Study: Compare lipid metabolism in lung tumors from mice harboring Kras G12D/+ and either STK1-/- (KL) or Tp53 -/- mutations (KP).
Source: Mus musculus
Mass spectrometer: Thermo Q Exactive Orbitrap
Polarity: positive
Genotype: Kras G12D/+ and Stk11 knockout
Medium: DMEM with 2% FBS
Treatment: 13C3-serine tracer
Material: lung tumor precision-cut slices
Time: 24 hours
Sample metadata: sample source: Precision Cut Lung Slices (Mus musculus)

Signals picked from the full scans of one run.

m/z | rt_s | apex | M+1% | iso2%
646.650 | 928 | 7.1e5 | - | -
858.718 | 928 | 1.3e6 | 61 | -
865.804 | 928 | 6.8e5 | - | -
884.735 | 929 | 6.0e5 | - | -
676.624 | 930 | 5.8e6 | 46 | 13
827.753 | 930 | 3.0e6 | 69 | -
659.597 | 930 | 2.1e6 | 54 | -
633.582 | 930 | 8.6e5 | 43 | -
825.747 | 930 | 3.1e6 | - | -
681.579 | 930 | 8.6e5 | 66 | -
1307.324 | 930 | 6.0e5 | 114 | 69
1328.302 | 930 | 5.7e5 | - | -
636.656 | 931 | 2.3e6 | 47 | 13
905.783 | 931 | 1.6e6 | - | -
899.703 | 931 | 1.1e6 | - | -
1444.011 | 931 | 5.8e5 | - | -
676.648 | 931 | 4.7e6 | 39 | 9
674.642 | 931 | 3.0e6 | - | -
900.766 | 931 | 1.6e6 | - | -
675.645 | 932 | 2.8e6 | - | -
907.790 | 932 | 9.3e5 | - | -
903.776 | 933 | 2.1e6 | - | -
668.619 | 933 | 9.8e5 | - | -
744.650 | 933 | 6.4e5 | - | -
720.614 | 933 | 6.0e5 | - | -
902.772 | 933 | 1.4e6 | - | -
947.730 | 933 | 8.9e5 | - | -
1443.007 | 933 | 8.0e5 | - | -
756.614 | 934 | 2.5e6 | 47 | -
906.786 | 934 | 1.1e6 | - | -
712.588 | 934 | 7.2e5 | 60 | -
1425.981 | 934 | 5.9e5 | - | -
899.763 | 935 | 2.6e6 | - | -
946.728 | 935 | 1.5e6 | - | -
916.678 | 935 | 1.2e6 | 62 | -
904.780 | 935 | 1.2e6 | - | -
957.811 | 935 | 7.3e5 | - | -
908.734 | 935 | 7.1e5 | - | -
897.695 | 936 | 4.6e6 | 61 | -
809.780 | 936 | 8.3e5 | - | -
901.769 | 936 | 2.2e6 | - | -
854.724 | 936 | 1.7e6 | 49 | -
913.668 | 936 | 1.3e6 | 61 | -
784.720 | 936 | 9.5e5 | - | -
679.679 | 937 | 1.5e6 | - | -
860.733 | 937 | 1.1e6 | 61 | -
680.682 | 938 | 2.2e6 | 43 | -
830.764 | 938 | 2.2e6 | - | -
857.733 | 938 | 1.9e6 | 65 | -
678.676 | 938 | 1.6e6 | - | -
924.714 | 938 | 7.5e5 | 47 | -
950.754 | 938 | 6.2e5 | - | -
956.809 | 938 | 1.1e6 | - | -
626.608 | 938 | 1.1e6 | - | -
609.582 | 938 | 8.1e5 | 37 | -
591.571 | 938 | 7.7e5 | 44 | -
952.761 | 938 | 6.5e5 | - | -
827.692 | 939 | 2.3e6 | - | -
1058.294 | 939 | 2.1e6 | 47 | 19
625.519 | 939 | 1.4e6 | - | -
687.553 | 939 | 8.3e5 | 50 | -
924.774 | 939 | 1.1e6 | - | -
1054.297 | 940 | 6.3e6 | 99 | 91
843.667 | 940 | 5.8e5 | - | -
664.660 | 941 | 3.7e6 | 53 | 17
829.760 | 941 | 3.3e6 | - | -
823.679 | 941 | 3.1e6 | 59 | 17
646.650 | 941 | 2.9e6 | 57 | 21
959.857 | 941 | 1.0e6 | 40 | -
960.798 | 941 | 9.4e5 | - | -
834.776 | 941 | 8.0e5 | - | -
835.780 | 941 | 6.9e5 | - | -
926.721 | 941 | 1.7e6 | 73 | -
902.712 | 941 | 9.4e5 | - | -
1018.777 | 942 | 3.9e6 | - | -
1022.729 | 942 | 1.1e6 | - | -
839.653 | 942 | 6.8e5 | - | -
826.750 | 942 | 2.0e6 | - | -
728.634 | 942 | 7.6e5 | - | -
941.832 | 942 | 5.9e5 | - | -
842.664 | 943 | 9.4e5 | - | -
826.688 | 944 | 4.5e6 | - | -
957.849 | 944 | 3.6e6 | 45 | -
831.767 | 944 | 2.7e6 | - | -
922.729 | 944 | 2.6e6 | 56 | -
1024.736 | 944 | 1.4e6 | 64 | 25
1021.727 | 944 | 1.2e6 | - | -
828.695 | 944 | 7.7e5 | 42 | -
797.724 | 944 | 1.0e6 | 38 | 29
1022.790 | 944 | 7.8e5 | - | -
934.845 | 944 | 7.6e5 | - | -
950.755 | 944 | 7.4e5 | - | -
694.634 | 945 | 1.7e6 | 45 | 16
700.624 | 945 | 6.2e5 | 57 | -
937.855 | 945 | 6.1e5 | 91 | 103
732.614 | 945 | 2.4e6 | 55 | 17
900.704 | 946 | 5.2e6 | - | -
783.718 | 946 | 1.8e6 | - | -
929.766 | 946 | 1.1e6 | - | -
768.650 | 946 | 1.0e6 | - | -
626.523 | 946 | 6.8e5 | - | -
910.749 | 946 | 5.8e5 | - | -
932.839 | 946 | 3.9e6 | 43 | -
834.718 | 946 | 9.7e5 | - | -
780.708 | 947 | 1.6e6 | 64 | -
862.750 | 947 | 1.2e6 | - | -
992.900 | 947 | 9.4e5 | - | -
570.545 | 947 | 6.6e5 | - | -
980.845 | 947 | 3.9e6 | - | -
901.708 | 947 | 2.9e6 | - | -
848.741 | 947 | 1.1e6 | - | -
937.770 | 947 | 1.1e6 | - | -
855.766 | 947 | 7.2e5 | 71 | -
769.653 | 947 | 5.7e5 | - | -
928.761 | 948 | 1.8e6 | - | -
936.886 | 948 | 6.3e5 | - | -
899.730 | 949 | 9.1e5 | - | -
993.904 | 949 | 6.9e5 | - | -
934.783 | 949 | 3.4e6 | 63 | 24
814.671 | 949 | 2.5e6 | - | -
850.750 | 949 | 9.4e5 | 75 | -
947.747 | 949 | 8.0e5 | - | -
799.682 | 949 | 6.7e5 | 49 | -
854.763 | 949 | 6.4e5 | - | -
827.713 | 949 | 6.2e5 | - | -
1451.996 | 950 | 1.3e6 | 91 | 45
750.712 | 950 | 1.0e6 | 55 | -
851.692 | 950 | 9.1e5 | - | -
602.523 | 950 | 7.0e5 | - | -
847.679 | 950 | 1.5e6 | - | -
898.726 | 950 | 1.5e6 | - | -
1473.978 | 950 | 8.9e5 | 86 | 52
815.675 | 951 | 1.5e6 | - | -
1469.023 | 951 | 1.5e6 | 95 | 51
950.756 | 951 | 7.6e5 | - | -
978.839 | 951 | 5.2e6 | - | -
981.789 | 951 | 1.2e6 | - | -
934.879 | 952 | 2.3e6 | 64 | -
670.598 | 952 | 7.8e5 | 45 | -
982.791 | 953 | 9.3e5 | 55 | -
933.781 | 953 | 1.1e6 | - | -
714.603 | 954 | 9.6e5 | 55 | -
810.719 | 955 | 5.9e5 | 49 | -
771.718 | 956 | 6.6e5 | - | -
979.843 | 956 | 6.6e6 | - | -
931.773 | 957 | 4.8e6 | - | -
950.720 | 957 | 4.8e6 | - | -
758.629 | 957 | 1.1e6 | - | -
890.833 | 957 | 6.3e5 | - | -
948.748 | 957 | 5.9e5 | - | -
947.710 | 957 | 3.9e6 | 67 | 28
860.734 | 957 | 1.2e6 | - | -
963.683 | 957 | 1.1e6 | 70 | 30
886.750 | 957 | 1.1e6 | - | -
886.823 | 957 | 7.6e5 | - | -
878.744 | 958 | 2.7e6 | 65 | 10
960.764 | 958 | 9.6e5 | 72 | -
744.650 | 958 | 8.2e5 | - | -
949.777 | 958 | 7.5e5 | - | -
966.694 | 958 | 1.3e6 | 63 | 26
801.698 | 958 | 5.8e5 | 58 | -
932.776 | 959 | 3.2e6 | - | -
951.723 | 959 | 3.0e6 | 33 | 10
864.766 | 959 | 8.5e5 | - | -
768.708 | 959 | 7.8e5 | - | -
759.633 | 959 | 7.7e5 | - | -
531.462 | 959 | 7.3e5 | - | -
836.807 | 959 | 1.7e6 | 70 | -
861.737 | 961 | 6.3e5 | - | -
968.839 | 961 | 6.0e5 | - | -
881.782 | 962 | 2.1e6 | - | -
838.750 | 962 | 8.3e5 | 56 | -
874.759 | 962 | 5.7e6 | - | -
720.650 | 962 | 3.0e6 | - | -
1005.858 | 962 | 1.2e6 | 69 | -
760.586 | 963 | 3.5e6 | - | -
806.570 | 963 | 2.2e6 | 51 | -
892.679 | 963 | 1.9e6 | - | -
813.685 | 963 | 1.7e6 | 52 | -
810.601 | 963 | 1.3e6 | 40 | -
811.668 | 963 | 1.1e6 | 54 | -
786.601 | 963 | 1.1e6 | 62 | -
685.613 | 963 | 8.5e5 | 69 | -
720.591 | 963 | 8.0e5 | - | -
718.575 | 963 | 7.1e5 | - | -
788.617 | 963 | 6.1e5 | - | -
703.575 | 963 | 6.1e5 | 54 | -
768.554 | 963 | 6.0e5 | - | -
719.578 | 963 | 5.7e5 | - | -
879.776 | 963 | 2.5e6 | 66 | -
721.653 | 964 | 1.4e6 | 31 | -
1007.865 | 964 | 5.7e5 | - | -
875.762 | 964 | 3.4e6 | 60 | 91
909.844 | 964 | 2.1e6 | - | -
912.765 | 964 | 1.5e6 | - | -
889.668 | 964 | 1.4e6 | - | -
893.682 | 964 | 1.1e6 | 40 | -
835.721 | 964 | 7.2e5 | - | -
911.848 | 964 | 6.8e5 | - | -
794.666 | 966 | 6.2e5 | - | -
914.856 | 966 | 6.0e5 | - | -
873.694 | 966 | 6.1e6 | 57 | 22
834.718 | 966 | 1.2e6 | - | -
890.672 | 966 | 8.8e5 | - | -
955.758 | 966 | 8.7e5 | - | -
916.864 | 966 | 6.3e5 | - | -
799.682 | 966 | 6.2e5 | - | -
878.712 | 967 | 1.3e6 | - | -
934.821 | 967 | 1.1e6 | - | -
668.682 | 967 | 9.9e5 | 47 | -
940.833 | 967 | 7.9e5 | - | -
734.629 | 967 | 2.5e6 | 59 | -
667.679 | 967 | 8.6e5 | - | -
666.676 | 968 | 1.1e6 | - | -
728.634 | 968 | 7.4e5 | 66 | -
910.847 | 968 | 7.0e5 | - | -
913.855 | 968 | 6.7e5 | - | -
744.592 | 969 | 3.4e6 | 61 | 19
954.754 | 969 | 1.1e6 | - | -
749.548 | 969 | 6.6e5 | - | -
727.566 | 969 | 3.2e6 | 52 | 16
699.595 | 969 | 2.6e6 | 50 | 13
957.764 | 970 | 1.0e6 | 51 | -
983.882 | 970 | 5.9e5 | - | -
923.747 | 970 | 5.7e5 | 90 | -
958.822 | 970 | 3.5e6 | 74 | 29
833.733 | 970 | 2.9e6 | 56 | 17
884.808 | 970 | 1.1e6 | - | -
696.613 | 970 | 1.1e6 | 49 | -
853.728 | 970 | 1.0e6 | - | -
994.330 | 970 | 8.3e5 | 95 | 84
830.723 | 971 | 3.1e6 | 53 | 19
936.765 | 971 | 1.2e6 | - | -
1043.789 | 971 | 1.0e6 | - | -
817.761 | 971 | 6.6e5 | - | -
1045.795 | 971 | 6.6e5 | - | -
816.757 | 971 | 5.8e5 | - | -
905.768 | 971 | 1.4e6 | - | -
1042.786 | 973 | 1.2e6 | - | -
576.571 | 973 | 8.4e5 | - | -
997.726 | 974 | 5.9e6 | - | -
836.734 | 974 | 1.5e6 | 62 | -
1037.802 | 974 | 1.0e6 | 65 | -
1014.702 | 974 | 1.2e6 | 51 | -
915.860 | 974 | 7.4e5 | - | -
917.867 | 974 | 7.4e5 | - | -
1018.715 | 974 | 6.2e5 | - | -
998.789 | 975 | 6.6e6 | - | -
888.766 | 975 | 2.2e6 | 68 | -
1025.790 | 975 | 9.3e5 | 75 | -
1022.780 | 975 | 6.8e5 | - | -
982.822 | 975 | 6.5e5 | - | -
770.665 | 977 | 6.0e5 | - | -
678.676 | 977 | 5.8e6 | 61 | 35
998.728 | 977 | 4.3e6 | 46 | -
660.665 | 977 | 4.3e6 | 59 | 36
1051.913 | 977 | 2.0e6 | 61 | 32
904.762 | 977 | 1.9e6 | - | -
860.733 | 977 | 1.2e6 | 57 | -
622.650 | 977 | 9.1e5 | 49 | -
1016.709 | 978 | 2.4e6 | 71 | -
1013.699 | 978 | 1.6e6 | - | -
943.698 | 978 | 1.1e6 | 37 | -
638.672 | 978 | 8.9e5 | - | -
570.524 | 978 | 2.1e6 | - | -
999.792 | 978 | 1.4e6 | - | -
963.785 | 978 | 1.1e6 | - | -
914.766 | 978 | 1.1e6 | - | -
982.880 | 978 | 9.1e5 | - | -
940.687 | 979 | 1.3e6 | - | -
553.498 | 979 | 8.9e5 | - | -
1034.793 | 979 | 6.4e5 | - | -
949.770 | 979 | 6.0e5 | - | -
951.775 | 979 | 6.0e5 | 69 | -
712.603 | 980 | 2.6e6 | - | -
854.711 | 980 | 1.1e6 | - | -
571.528 | 980 | 7.7e5 | - | -
911.818 | 980 | 3.6e6 | - | -
880.738 | 980 | 2.6e6 | 77 | 24
851.699 | 980 | 1.2e6 | - | -
550.482 | 980 | 6.0e5 | - | -
967.697 | 980 | 5.8e5 | - | -
857.782 | 981 | 3.6e6 | - | -
547.472 | 981 | 6.9e5 | 30 | -
883.749 | 981 | 2.5e6 | 59 | -
948.713 | 981 | 1.3e6 | - | -
853.769 | 982 | 4.3e6 | 68 | 90
950.720 | 982 | 3.2e6 | 69 | -
966.694 | 982 | 7.7e5 | - | -
913.825 | 982 | 6.6e5 | - | -
850.759 | 982 | 5.8e6 | 74 | 57
850.697 | 982 | 2.7e6 | - | -
713.606 | 983 | 1.5e6 | 33 | -
866.672 | 983 | 6.9e5 | - | -
964.787 | 983 | 6.7e5 | - | -
915.783 | 983 | 6.6e5 | - | -
960.775 | 983 | 5.7e5 | - | -
852.704 | 983 | 6.0e6 | 53 | -
860.797 | 983 | 4.2e6 | - | -
947.710 | 983 | 1.6e6 | - | -
868.681 | 983 | 1.4e6 | 54 | -
912.790 | 984 | 1.0e6 | - | -
864.748 | 984 | 9.7e5 | - | -
564.543 | 984 | 6.1e5 | - | -
892.784 | 984 | 7.1e5 | - | -
809.733 | 985 | 5.9e6 | 56 | 22
861.800 | 985 | 2.9e6 | 52 | 16
865.668 | 985 | 9.8e5 | - | -
947.848 | 985 | 5.8e5 | - | -
849.694 | 985 | 4.5e6 | - | -
806.723 | 985 | 4.2e6 | 55 | 24
563.540 | 985 | 1.5e6 | - | -
926.754 | 985 | 1.0e6 | - | -
827.713 | 985 | 7.9e5 | - | -
746.666 | 985 | 7.2e5 | - | -
783.758 | 986 | 4.0e6 | 57 | 76
913.764 | 986 | 2.6e6 | - | -
589.516 | 986 | 1.5e6 | 40 | -
796.801 | 986 | 1.4e6 | - | -
801.818 | 986 | 1.4e6 | - | -
800.815 | 986 | 1.3e6 | - | -
891.781 | 986 | 1.0e6 | - | -
523.472 | 986 | 6.4e5 | - | -
781.751 | 986 | 5.0e6 | - | -
780.748 | 986 | 3.2e6 | - | -
537.524 | 986 | 2.0e6 | - | -
803.825 | 986 | 1.3e6 | 58 | -
908.776 | 988 | 2.7e6 | - | -
788.775 | 988 | 2.1e6 | - | -
776.673 | 988 | 1.1e6 | 68 | -
807.838 | 988 | 5.9e5 | - | -
777.738 | 988 | 4.2e6 | 79 | -
874.726 | 988 | 2.3e6 | 62 | 22
786.768 | 988 | 2.1e6 | - | -
802.822 | 988 | 8.4e5 | - | -
722.629 | 988 | 6.9e5 | - | -
924.713 | 989 | 5.0e6 | - | -
910.783 | 989 | 4.2e6 | - | -
789.778 | 989 | 3.3e6 | 70 | 95
782.754 | 989 | 3.1e6 | - | -
793.791 | 989 | 2.9e6 | 52 | 77
776.734 | 989 | 2.8e6 | - | -
939.684 | 989 | 1.8e6 | - | -
917.827 | 989 | 1.3e6 | - | -
925.777 | 989 | 1.2e6 | - | -
805.832 | 989 | 9.4e5 | - | -
923.747 | 989 | 8.1e5 | - | -
960.799 | 989 | 7.1e5 | - | -
815.700 | 989 | 6.6e5 | - | -
867.811 | 989 | 6.3e6 | - | -
787.771 | 989 | 3.0e6 | - | -
748.687 | 989 | 2.3e6 | - | -
1009.898 | 989 | 2.3e6 | - | -
797.805 | 989 | 2.2e6 | 51 | 66
863.747 | 989 | 1.9e6 | - | -
862.750 | 989 | 1.6e6 | - | -
841.765 | 989 | 1.3e6 | 64 | -
930.776 | 989 | 1.0e6 | - | -
1471.038 | 989 | 7.9e5 | - | -
885.811 | 989 | 7.9e5 | - | -
839.752 | 989 | 6.4e5 | - | -
907.773 | 990 | 5.1e6 | - | -
779.744 | 990 | 4.9e6 | - | -
775.731 | 990 | 3.2e6 | - | -
942.694 | 990 | 1.8e6 | - | -
751.636 | 990 | 8.5e5 | - | -
1454.012 | 990 | 7.1e5 | 70 | -
773.663 | 990 | 6.9e5 | 63 | -
911.786 | 990 | 2.6e6 | - | -
925.715 | 990 | 2.1e6 | - | -
601.519 | 990 | 2.0e6 | 34 | -
912.820 | 990 | 1.8e6 | - | -
957.788 | 990 | 1.2e6 | - | -
1050.927 | 990 | 1.1e6 | - | -
538.528 | 990 | 8.3e5 | - | -
552.507 | 990 | 6.6e5 | - | -
1472.041 | 991 | 5.9e5 | - | -
909.780 | 992 | 8.6e5 | - | -
868.814 | 992 | 3.9e6 | - | -
684.613 | 992 | 3.6e6 | 47 | 13
865.804 | 993 | 2.8e6 | 48 | -
749.691 | 993 | 6.9e5 | - | -
876.765 | 993 | 7.5e5 | - | -
747.684 | 994 | 5.4e6 | - | -
864.801 | 994 | 4.3e6 | - | -
990.702 | 994 | 1.6e6 | - | -
869.817 | 994 | 1.3e6 | - | -
518.369 | 994 | 9.1e5 | - | -
635.597 | 994 | 8.3e5 | 43 | -
939.786 | 995 | 1.4e6 | - | -
890.781 | 995 | 9.1e5 | - | -
670.634 | 995 | 6.7e5 | - | -
675.605 | 997 | 1.0e6 | - | -
529.498 | 997 | 2.7e6 | 41 | -
546.524 | 997 | 2.5e6 | 43 | -
993.713 | 998 | 1.5e6 | - | -
901.777 | 998 | 1.4e6 | - | -
914.816 | 998 | 1.1e6 | 64 | -
1010.792 | 998 | 1.0e6 | 68 | -
939.820 | 998 | 6.7e5 | - | -
